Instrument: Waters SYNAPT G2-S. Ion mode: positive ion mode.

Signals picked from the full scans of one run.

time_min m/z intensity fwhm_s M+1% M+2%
0.38 390.9938 5.8e3 7 19 -
0.38 590.9325 5.6e3 6 - -
0.38 1028.9197 5.5e3 4 40 -
0.38 469.3645 4.2e3 8 20 -
0.38 421.2505 4.2e3 7 29 -
0.38 133.9271 3.9e3 9 - -
0.38 1020.9403 3.7e3 4 32 -
0.38 469.9205 3.6e3 8 - -
0.38 552.9780 3.5e3 8 - -
0.38 128.9507 3.4e3 8 - -
0.38 244.9460 3.3e3 6 - -
0.38 469.4476 3.2e3 9 - -
0.38 568.9503 3.1e3 7 - -
0.38 221.0707 3.0e3 8 - -
0.38 139.9876 2.9e3 8 - -
0.38 492.0696 2.7e3 14 - -
0.38 420.9130 2.5e3 5 - -
0.38 203.1064 2.5e3 8 - -
0.38 580.9037 2.5e3 7 - -
0.38 246.8624 2.3e3 6 - -
0.38 141.9583 2.1e3 8 - -
0.38 116.9721 2.1e3 9 - -
0.38 329.2423 2.0e3 12 - -
0.38 469.6742 1.8e3 13 - -
0.38 491.3120 1.7e3 9 - -
0.38 491.4383 1.7e3 13 - -
0.38 90.9032 1.6e3 8 - -
0.38 385.1052 1.5e3 4 - -
0.38 130.9581 1.5e3 9 - -
0.38 210.9601 1.5e3 4 - -
0.38 344.3156 1.5e3 8 - -
0.38 97.9687 1.5e3 8 - -
0.38 223.0862 1.4e3 7 - -
0.38 386.3630 1.4e3 10 - -
0.38 172.9561 1.3e3 9 - -
0.38 491.5154 1.3e3 13 135 -
0.38 111.9683 1.3e3 9 - -
0.38 470.5105 1.3e3 7 - -
0.38 463.1719 1.3e3 9 - -
0.38 193.9299 1.2e3 13 - -
0.38 98.9614 1.2e3 8 - -
0.38 137.9642 1.2e3 13 - -
0.38 253.9902 1.2e3 9 - -
0.38 193.0761 1.1e3 5 - -
0.38 277.0946 1.1e3 9 - -
0.38 620.9126 1.1e3 6 - -
0.38 90.9476 1.0e3 6 - -
0.38 279.2316 9.7e2 9 - -
0.38 141.9834 9.7e2 8 - -
0.38 449.1553 9.7e2 5 - -
0.38 272.9412 9.4e2 9 - -
0.38 191.9414 8.4e2 8 - -
0.38 178.0624 8.3e2 9 - -
0.40 469.0258 1.0e7 8 19 2
0.40 491.0075 3.5e6 10 18 2
0.40 409.0043 5.7e5 7 14 2
0.40 315.1928 8.3e4 8 18 2
0.40 343.1287 4.2e4 8 20 4
0.40 366.9936 3.9e4 8 14 -
0.40 365.1106 2.3e4 10 20 4
0.40 348.9832 2.0e4 7 14 -
0.40 469.9964 1.9e4 9 - -
0.40 436.9991 1.6e4 8 16 -
0.40 400.3780 1.5e4 8 29 -
0.40 512.9894 1.3e4 9 20 -
0.40 299.2942 1.3e4 8 24 -
0.40 372.3467 1.3e4 8 24 -
0.40 522.9447 1.3e4 6 22 15
0.40 451.0148 1.3e4 8 20 -
0.40 470.0632 1.2e4 7 9 -
0.40 283.1076 1.1e4 7 18 -
0.40 380.2245 9.9e3 7 26 -
0.40 437.1931 9.5e3 13 33 -
0.40 558.9216 9.3e3 7 18 37
0.40 255.1127 8.6e3 7 22 -
0.40 277.1799 8.1e3 7 21 -
0.40 469.8076 7.8e3 3 - -
0.40 393.1359 7.4e3 7 23 -
0.40 469.5356 7.1e3 9 18 -
0.40 491.9795 6.6e3 12 - -
0.40 469.9066 6.2e3 7 - -
0.40 470.0864 5.4e3 7 - -
0.40 352.1931 5.2e3 7 32 -
0.40 219.1743 5.0e3 9 19 -
0.40 525.2020 4.7e3 8 33 -
0.40 415.2112 4.7e3 8 29 -
0.40 149.9403 4.5e3 9 - -
0.40 398.3627 4.3e3 8 29 -
0.40 347.1829 4.3e3 8 - -
0.40 469.9408 4.2e3 8 26 -
0.40 339.1979 3.9e3 7 22 -
0.40 72.9370 3.9e3 9 - -
0.40 291.1949 3.9e3 8 - -
0.40 469.4703 3.8e3 6 34 -
0.40 469.5974 3.5e3 9 - -
0.40 205.1223 3.4e3 8 - -
0.40 469.4967 3.3e3 8 - -
0.40 383.1073 3.3e3 5 - -
0.40 311.1666 3.2e3 7 - -
0.40 338.3411 3.1e3 9 27 -
0.40 469.3833 3.1e3 8 49 -
0.40 331.1877 3.0e3 8 - -
0.40 149.0595 3.0e3 8 - -
0.40 469.7411 2.9e3 9 - -
0.40 495.9858 2.9e3 4 - -
0.40 373.0464 2.9e3 7 - -
0.40 232.9460 2.8e3 8 - -
0.40 469.4327 2.7e3 9 41 -
0.40 469.5094 2.5e3 8 - -
0.40 292.2017 2.5e3 8 - -
0.40 323.2254 2.5e3 9 - -
0.40 377.1631 2.3e3 7 - -
0.40 491.7105 2.2e3 5 140 -
0.40 283.2630 2.1e3 8 - -
0.40 470.8850 2.0e3 9 - -
0.40 469.6870 2.0e3 9 - -
0.40 222.0778 2.0e3 8 - -
0.40 491.9473 1.9e3 7 - -
0.40 295.1935 1.9e3 8 - -
0.40 393.2198 1.9e3 7 - -
0.40 232.9849 1.8e3 7 - -
0.40 427.0149 1.8e3 7 - -
0.40 491.4492 1.8e3 10 - -
0.40 167.9935 1.6e3 7 - -
0.40 491.8760 1.6e3 7 - -
0.40 236.8333 1.6e3 4 - -
0.40 532.9462 1.6e3 9 - -
0.40 491.5299 1.6e3 6 74 -
0.40 582.9020 1.5e3 6 - -
0.40 163.1118 1.5e3 9 - -
0.40 166.0828 1.5e3 8 - -
0.40 194.0830 1.5e3 7 - -
0.40 249.1848 1.4e3 9 - -
0.40 412.3419 1.4e3 8 - -
0.40 464.9622 1.4e3 8 - -
0.40 240.0887 1.4e3 7 - -
0.40 221.1165 1.4e3 9 - -
0.40 119.0855 1.3e3 10 - -
0.40 275.0911 1.3e3 5 - -
0.40 423.0198 1.3e3 5 - -
0.40 487.9988 1.3e3 5 - -
0.40 608.5609 1.3e3 13 - -
0.40 244.2632 1.2e3 6 - -
0.40 337.1816 1.2e3 4 - -
0.40 477.1865 1.2e3 11 - -
0.40 304.9660 1.2e3 5 - -
0.40 491.8214 1.2e3 12 - -
0.40 357.2072 1.2e3 9 - -
0.40 139.9239 1.2e3 8 - -
0.40 498.9450 1.1e3 4 - -
0.40 470.8703 1.1e3 8 - -
0.40 491.4800 1.1e3 9 - -
0.40 411.2431 1.1e3 6 - -
0.40 491.4216 1.1e3 13 - -
0.40 470.3189 1.1e3 7 - -
0.40 396.2678 1.0e3 6 - -
0.40 491.3806 1.0e3 10 - -
0.40 230.8898 1.0e3 12 - -
0.40 360.2475 1.0e3 10 - -
0.40 191.1431 9.8e2 12 - -
0.40 470.4196 9.7e2 7 - -
0.40 345.2050 9.7e2 6 - -
0.40 132.9557 9.6e2 10 - -
0.40 358.3318 9.5e2 8 - -
0.40 329.1745 9.1e2 7 - -
0.40 122.9640 9.1e2 9 - -
0.40 177.0891 8.8e2 13 - -
0.40 235.1687 8.6e2 15 - -
0.40 462.2543 8.5e2 9 - -
0.40 454.1702 8.4e2 15 - -
0.40 209.1168 8.4e2 4 - -
0.40 419.1544 8.1e2 10 - -
0.40 211.0865 7.9e2 6 - -
0.40 123.0549 7.9e2 9 - -
0.40 118.9673 7.9e2 7 - -
0.40 147.0803 7.8e2 7 - -
0.40 246.9247 7.3e2 7 - -
0.40 203.1432 6.5e2 9 - -
0.41 271.2628 7.2e3 8 18 -
0.41 469.9765 6.5e3 7 21 -
0.41 469.9509 5.8e3 7 18 -
0.41 615.3376 5.7e3 9 35 22
0.41 475.0337 4.8e3 9 23 -
0.41 469.3719 3.5e3 9 130 -
0.41 469.3469 3.4e3 7 83 -
0.41 469.7987 3.4e3 7 43 -
0.41 469.5715 3.3e3 12 - -
0.41 547.1837 3.3e3 13 36 -
0.41 107.0491 3.2e3 9 - -
0.41 530.9468 2.9e3 8 - -
0.41 469.5250 2.5e3 7 129 -
0.41 582.5459 2.2e3 12 45 -
0.41 398.2350 2.0e3 5 - -
0.41 492.0943 1.9e3 12 - -
0.41 470.2693 1.9e3 6 60 -
0.41 624.5929 1.8e3 13 47 -
0.41 491.9393 1.8e3 14 - -
0.41 311.2943 1.7e3 12 - -
0.41 519.1791 1.7e3 6 - -
0.41 491.5935 1.7e3 8 130 -
0.41 652.5862 1.6e3 9 - -
0.41 491.4637 1.6e3 10 86 -
0.41 491.5571 1.5e3 14 93 -
0.41 680.6178 1.3e3 12 - -
0.41 491.7212 1.3e3 14 - -
0.41 491.6773 1.3e3 7 - -
0.41 155.9746 1.2e3 13 - -
0.41 301.2110 1.2e3 8 - -
0.41 388.2790 1.2e3 6 - -
0.41 379.7028 1.1e3 5 - -
0.41 470.5601 1.1e3 8 - -
0.41 491.3266 1.1e3 12 108 -
0.41 321.2397 1.0e3 10 - -
0.41 311.1019 1.0e3 8 - -
0.41 321.1312 9.9e2 6 - -
0.41 118.0651 9.8e2 9 - -
0.41 548.9665 9.5e2 8 - -
0.41 470.5946 9.4e2 4 - -
0.41 370.2694 9.3e2 5 - -
0.41 368.2751 9.2e2 6 - -
0.41 233.0733 6.9e2 21 - -
0.43 610.5765 9.7e3 9 40 12
0.43 401.1439 6.6e3 10 25 24
0.43 605.3088 4.4e3 9 39 53
0.43 553.3910 3.4e3 9 42 -
0.43 469.7847 3.0e3 10 49 -
0.43 491.3665 2.1e3 9 49 -
0.43 678.6025 1.9e3 9 - -
0.43 491.2840 1.8e3 11 117 -
0.43 469.6349 1.6e3 9 - -
0.43 381.0845 1.4e3 16 - -
0.43 414.3574 1.4e3 9 - -
0.43 184.0932 1.2e3 9 - -
0.43 491.5382 1.0e3 4 - -
0.43 364.0037 9.5e2 14 - -
0.43 491.2343 8.8e2 7 - -
0.43 492.1711 7.5e2 14 - -
0.45 636.5920 5.5e3 13 43 -
0.45 469.8230 4.1e3 14 - -
0.45 531.4073 3.5e3 11 33 -
0.45 442.1706 2.4e3 13 37 -
0.45 453.1669 2.3e3 14 - -
0.45 542.3729 1.9e3 11 82 -
0.45 491.8074 1.8e3 14 - -
0.45 650.5715 1.5e3 9 - -
0.45 652.6229 1.3e3 11 - -
0.45 492.1600 1.1e3 12 - -
0.45 341.2362 7.6e2 14 - -
0.47 638.6076 1.7e4 11 49 12
0.47 666.6386 7.7e3 15 44 11
0.47 663.4539 5.4e3 10 47 -
0.47 664.6236 5.2e3 12 48 -
0.47 685.4353 4.4e3 11 53 -
0.47 491.9125 2.1e3 5 - -
0.47 607.3928 1.1e3 9 - -
0.47 397.3824 1.1e3 10 - -
0.47 662.6074 1.1e3 7 - -
0.47 369.1952 8.8e2 7 - -
0.47 667.2983 6.4e2 7 - -
0.48 385.1731 6.3e3 17 21 -
0.48 599.3649 3.4e3 13 37 -
0.48 521.4206 2.0e3 12 - -
0.48 523.3780 1.1e3 9 - -
0.48 575.3918 9.9e2 17 59 99
0.48 491.8415 9.6e2 6 - -
0.48 538.5274 8.5e2 8 - -
0.48 536.0642 8.1e2 5 - -
0.48 538.4601 7.0e2 17 - -
0.48 538.2970 6.3e2 11 - -
0.48 651.3282 5.4e2 9 - -
0.48 491.3561 4.7e2 9 - -
0.52 515.4125 8.5e4 16 32 9
0.52 329.2141 6.0e3 13 23 -
0.52 347.2243 1.1e3 15 - -
0.52 537.4903 8.0e2 9 49 -
0.52 583.3881 7.6e2 7 - -
0.52 556.4397 6.4e2 16 - -
0.52 518.4261 5.2e2 8 - -
0.52 589.3357 5.2e2 16 - -
0.52 550.6286 4.1e2 19 - -
0.54 143.0161 2.4e3 13 - -
0.54 534.3856 1.5e3 10 82 -
0.54 492.0528 8.5e2 9 - -
0.54 538.4491 8.4e2 9 - -
0.54 701.4093 7.5e2 9 - -
0.54 537.7943 5.6e2 6 - -
0.54 632.3401 4.1e2 13 - -
0.55 537.3946 7.2e5 16 30 8
0.55 538.5438 9.9e2 6 - -
0.55 535.3831 9.6e2 15 - -
0.55 538.5786 6.0e2 6 - -
0.55 538.2187 4.5e2 11 - -
0.55 538.0880 3.9e2 7 - -
0.55 234.9947 3.2e2 7 - -
0.57 595.3540 1.5e3 15 41 51
0.57 522.4246 8.0e2 11 - -
0.57 538.1828 6.2e2 13 - -
0.57 538.6583 6.1e2 11 - -
0.57 538.0438 5.3e2 15 - -
0.57 178.1313 5.3e2 12 - -
0.57 552.4118 4.6e2 10 - -
0.57 538.0578 4.5e2 9 - -
0.57 491.3005 4.4e2 10 - -
0.57 538.0803 3.5e2 9 - -
0.57 540.2906 3.0e2 5 - -
0.59 553.3689 5.0e4 18 31 17
0.59 647.4588 2.8e3 21 47 -
0.59 560.4709 1.2e3 14 40 -
0.59 594.4163 4.4e2 10 - -
0.59 537.5683 3.9e2 13 - -
0.59 315.1568 3.3e2 10 - -
0.60 565.4263 9.8e2 21 37 -
0.60 538.5025 6.3e2 11 - -
0.60 537.6612 4.6e2 4 154 -
0.60 538.3056 3.9e2 18 - -
0.60 318.1647 3.4e2 19 - -
0.62 539.3533 5.7e2 9 - -
0.62 537.4621 4.6e2 7 - -
0.64 551.4106 1.1e3 15 - -
0.64 538.4370 7.9e2 16 - -
0.64 313.1178 4.0e2 19 - -
0.64 165.0084 3.9e2 8 - -
0.64 109.0761 3.2e2 22 - -
0.64 537.8539 2.9e2 11 - -
0.67 517.4045 1.4e3 9 - -
0.67 538.5945 4.4e2 10 - -
0.67 250.1626 3.9e2 10 - -
0.67 90.9475 2.8e2 16 - -
0.67 327.1976 2.7e2 11 - -
0.67 537.5540 2.6e2 9 - -
0.67 251.1627 2.5e2 15 - -
0.69 570.3683 6.8e2 19 - -
0.69 538.5107 3.5e2 11 - -
0.71 538.7969 3.4e2 12 - -
0.71 244.2628 2.3e2 17 - -
0.71 521.3818 1.9e2 5 - -
0.72 595.3800 3.5e2 19 - -
0.72 491.0425 2.1e2 9 - -
0.74 664.6275 4.9e2 12 - -
0.74 504.2676 3.0e2 9 - -
0.74 155.1544 2.7e2 6 - -
0.74 298.1269 2.5e2 8 - -
0.78 172.9536 3.5e2 8 - -
0.78 619.5247 3.3e2 16 - -
0.78 257.1357 2.5e2 9 - -
0.78 158.9038 2.4e2 8 - -
0.79 622.4918 5.6e2 22 - -
0.79 224.1278 2.4e2 15 - -
0.79 125.9858 1.9e2 9 - -
0.83 233.0774 6.9e2 21 - -
0.83 205.1588 3.1e2 23 - -
0.83 399.2524 3.0e2 8 - -
0.83 283.2252 2.9e2 9 - -
0.83 429.1220 2.2e2 7 - -
0.85 118.0351 2.5e2 13 - -
0.85 552.4136 2.1e2 7 - -
0.90 281.0508 3.5e2 17 - -
